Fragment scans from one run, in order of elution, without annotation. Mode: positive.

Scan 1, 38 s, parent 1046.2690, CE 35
148.167,75
152.125,74
197.856,80
292.850,85
323.206,84
398.783,96
432.104,98
447.094,94
511.327,92
733.511,100

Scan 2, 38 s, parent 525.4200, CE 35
71.972,43
87.044,62
89.060,100
164.921,90
173.895,40
273.716,42
290.802,42
306.851,92
525.415,48

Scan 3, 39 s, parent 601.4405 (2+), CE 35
133.086,50
134.089,14
173.460,100
177.112,22
367.209,14
394.001,12
416.257,19
490.429,13
585.451,13
1144.758,14

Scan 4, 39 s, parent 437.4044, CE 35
119.899,18
128.870,19
164.921,100
175.199,20
304.990,18
371.247,26
405.168,21

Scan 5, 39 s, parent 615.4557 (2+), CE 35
133.086,48
147.351,31
147.361,69
147.370,34
147.380,26
173.457,100
173.466,50
617.459,36
1021.852,24
1159.278,25

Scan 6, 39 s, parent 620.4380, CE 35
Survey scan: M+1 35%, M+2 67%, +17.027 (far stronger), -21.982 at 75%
87.044,12
89.060,34
133.086,25
177.112,14
233.190,19
277.217,24
298.691,12
397.051,12
603.412,31
620.442,100

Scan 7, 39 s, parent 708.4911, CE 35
89.060,25
133.087,18
277.219,21
439.207,36
495.271,58
551.332,32
607.396,53
663.459,63
691.470,21
708.499,100

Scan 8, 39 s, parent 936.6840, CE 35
102.128,52
103.963,59
127.952,59
191.925,73
240.912,88
256.115,85
283.197,87
428.655,83
585.037,100

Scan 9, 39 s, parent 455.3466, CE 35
73.034,73
88.080,69
101.850,75
103.044,73
151.200,100
199.065,74
272.869,77
288.031,94

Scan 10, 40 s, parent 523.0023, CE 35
79.983,71
89.060,100
114.150,69
126.862,73
133.086,74
164.922,81
219.196,75
413.407,83
454.487,80

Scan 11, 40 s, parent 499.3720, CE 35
89.060,100
133.086,53
164.921,63
218.041,41
282.908,37
294.879,56
342.225,44
362.867,64

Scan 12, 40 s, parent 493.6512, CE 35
76.978,38
89.060,100
117.906,31
127.109,35
240.195,32
476.473,40

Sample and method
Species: Homo sapiens
Instrument: Obitrap ID-X Tribrid
Run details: decomposition stage: Fresh; material: tibial bone; time: 2-10 days (fresh, pre-placement); method: reversed-phase C18, positive ESI, lipidomics; clinical group: deceased body donor
Study: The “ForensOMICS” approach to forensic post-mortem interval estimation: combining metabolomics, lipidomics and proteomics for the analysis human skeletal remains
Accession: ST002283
